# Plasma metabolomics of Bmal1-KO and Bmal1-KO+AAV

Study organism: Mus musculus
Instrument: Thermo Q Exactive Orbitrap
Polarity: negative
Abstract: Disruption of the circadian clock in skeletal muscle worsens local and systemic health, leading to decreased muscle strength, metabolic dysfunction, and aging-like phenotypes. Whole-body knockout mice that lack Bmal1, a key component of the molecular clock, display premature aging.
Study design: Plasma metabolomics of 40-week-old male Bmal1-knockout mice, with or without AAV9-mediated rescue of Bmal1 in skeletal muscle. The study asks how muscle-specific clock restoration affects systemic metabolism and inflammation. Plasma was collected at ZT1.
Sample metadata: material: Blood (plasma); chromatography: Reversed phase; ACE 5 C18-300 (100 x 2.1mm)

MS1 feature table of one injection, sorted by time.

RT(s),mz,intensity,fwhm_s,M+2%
695,376.137,1.2e5,1,-
695,237.149,9.0e4,2,-
695,400.098,6.0e5,2,-
695,349.101,2.5e5,3,-
695,285.207,1.3e5,2,-
695,378.103,1.1e5,2,-
695,394.081,3.0e5,2,-
695,348.085,1.7e5,2,-
695,620.226,9.1e4,1,-
695,360.111,9.1e4,2,-
696,449.148,3.8e5,6,-
696,264.567,1.9e5,1,-
696,322.081,5.0e5,4,-
696,189.776,4.1e5,1,-
696,263.674,1.8e5,1,-
696,324.078,1.6e5,2,-
696,554.244,1.5e5,2,-
696,613.207,1.2e5,1,-
696,98.995,1.9e5,1,-
696,619.223,2.5e5,2,-
696,832.332,2.1e5,2,-
696,310.130,1.9e5,3,-
696,567.209,3.8e5,2,-
696,146.061,1.4e5,2,-
696,302.096,1.3e5,3,-
697,118.066,2.7e5,3,-
697,816.355,1.6e5,1,-
697,300.102,4.3e5,3,-
697,877.361,5.8e5,3,-
698,221.082,2.3e5,4,-
698,569.316,9.9e4,2,-
698,447.133,4.4e5,5,-
698,916.371,3.9e5,2,-
698,955.382,2.0e5,2,-
698,606.221,1.9e5,2,-
698,388.111,1.4e5,1,-
698,592.253,4.1e5,3,-
698,190.320,2.7e5,2,-
698,100.003,9.7e4,3,-
698,186.055,7.1e5,3,-
698,130.066,1.7e5,2,-
698,349.138,1.6e5,1,-
698,264.571,1.4e5,1,-
698,645.232,1.2e5,2,-
698,956.387,1.2e5,1,-
698,301.121,9.3e4,2,-
699,360.111,9.6e4,3,-
699,361.092,2.3e5,3,-
699,143.069,9.4e4,3,-
699,211.134,1.8e5,7,-
699,339.110,1.4e5,2,-
699,324.078,1.0e5,3,-
699,448.137,8.8e4,3,-
699,378.103,8.7e4,3,-
699,250.144,1.7e5,3,-
699,538.241,1.4e5,5,-
699,658.235,1.1e5,3,-
700,400.098,5.0e5,3,-
700,433.091,1.0e5,2,-
700,349.101,2.5e5,4,-
700,376.137,1.4e5,2,-
700,439.110,1.9e5,3,-
700,387.285,1.1e5,2,-
700,213.150,1.1e5,4,-
701,468.086,1.1e5,3,-
701,265.141,1.7e5,2,-
702,141.049,1.0e5,62,-
702,101.024,1.1e5,92,-
702,249.113,1.7e5,3,-
703,183.102,1.1e5,6,-
703,228.160,9.1e4,3,-
704,289.105,2.7e5,3,2
704,357.093,1.0e5,3,-
704,221.118,4.7e5,3,-
704,241.144,1.4e5,4,-
704,113.989,1.1e5,89,-
705,179.071,7.2e5,4,-
705,247.058,2.2e5,3,-
705,235.097,2.3e5,3,-
706,185.118,1.3e5,5,-
706,269.137,1.3e5,3,-
708,180.973,3.1e5,88,-
708,158.978,3.8e5,89,-
708,604.325,1.4e5,3,8
708,242.943,1.3e5,82,-
709,243.160,3.5e5,3,-
709,180.103,1.1e5,3,-
709,628.325,1.0e5,3,8
709,251.092,5.7e5,3,-
710,207.102,4.8e5,3,-
710,229.180,1.3e5,3,-
710,251.128,3.1e5,4,-
710,255.160,1.8e5,4,-
710,319.116,1.8e5,4,-
710,309.170,3.4e5,3,-
710,516.272,9.2e4,3,-
711,253.144,4.9e5,3,-
711,265.108,1.8e5,4,-
711,298.184,1.6e5,3,-
711,540.272,8.9e4,3,-
712,255.027,6.4e5,4,2
712,187.040,6.2e5,4,-
712,272.017,2.5e5,5,-
712,397.068,2.2e5,3,-
712,323.014,1.5e5,5,-
712,584.356,3.3e5,4,7
713,223.134,1.3e5,3,-
713,201.149,4.4e5,3,-
714,240.160,1.3e5,4,-
714,628.325,3.7e5,3,8
716,445.296,1.9e5,3,6
716,233.027,1.9e5,3,5
716,207.102,1.5e5,3,-
717,215.165,1.0e5,6,-
717,252.160,2.9e5,5,-
718,193.087,3.5e5,3,-
718,286.129,1.3e5,3,-
719,311.186,1.8e5,4,-
719,253.144,4.1e5,3,-
719,187.134,3.5e5,4,-
719,376.225,2.4e5,3,3
721,487.342,8.6e4,3,-
722,311.222,2.5e5,3,-
723,215.051,8.6e4,5,-
723,249.076,2.2e5,3,-
725,239.165,1.4e5,3,-
725,305.081,1.3e5,3,-
727,248.960,2.9e5,87,-
727,411.322,2.6e5,3,4
727,401.293,1.3e5,3,33
728,316.947,1.7e5,81,-
729,265.144,3.6e5,4,-
729,102.956,1.6e5,87,-
729,333.132,1.8e5,3,-
730,279.157,2.1e5,3,-
731,201.149,2.9e5,4,-
732,255.160,1.8e5,3,-
732,243.196,9.1e4,4,-
733,281.137,2.5e5,3,-
734,251.128,1.8e5,7,-
735,309.170,5.3e5,3,-
737,177.092,1.9e5,3,-
737,199.134,1.5e5,3,-
737,241.181,1.2e5,4,-
737,395.243,1.2e5,3,-
737,273.207,9.4e4,3,-
737,361.163,5.6e5,3,3
737,236.105,1.9e5,3,-
737,221.154,1.6e5,3,-
737,429.150,9.0e4,3,-
737,236.141,2.4e5,3,-
738,214.153,1.1e5,3,-
739,385.223,1.8e5,3,-
739,267.160,8.9e4,4,-
740,269.175,9.7e4,4,-
740,239.165,2.5e5,3,-
741,309.170,5.4e5,3,-
741,237.149,2.6e5,4,-
741,347.111,2.3e5,3,-
741,300.200,8.7e4,3,-
742,333.132,4.0e5,5,-
742,243.196,3.2e5,3,-
742,377.158,8.8e4,5,-
742,265.144,7.4e5,5,2
742,350.122,1.1e5,5,-
743,207.139,3.2e5,4,-
743,229.087,1.3e5,3,-
743,241.181,1.2e5,3,-
745,381.225,1.4e5,3,-
747,215.165,3.5e5,4,-
749,536.299,9.6e4,3,-
749,239.165,1.0e5,3,-
751,265.108,1.1e5,4,-
751,687.275,1.8e5,3,-
751,500.278,1.8e5,4,8
752,309.170,6.5e5,3,1
753,241.181,8.6e4,4,-
753,431.184,2.3e5,3,5
753,391.285,2.9e5,3,4
753,512.299,2.2e5,3,5
753,437.290,1.3e5,3,-
753,643.288,1.3e5,3,10
754,378.241,7.6e5,3,3
755,474.262,2.1e5,3,-
755,333.132,1.3e5,4,-
755,313.238,4.4e5,3,-
757,341.160,1.6e5,3,-
757,498.262,1.4e5,3,-
757,129.976,1.4e5,87,-
758,271.191,7.8e5,3,2
759,663.276,9.7e4,3,8
759,277.108,1.2e5,4,-
760,687.275,2.7e5,3,8
760,309.170,1.5e5,3,-
761,488.237,1.8e5,6,-
761,215.165,1.7e5,4,-
761,283.191,1.2e5,5,-
761,643.288,2.2e5,3,10
762,437.240,1.9e5,4,5
762,785.473,1.1e5,3,35
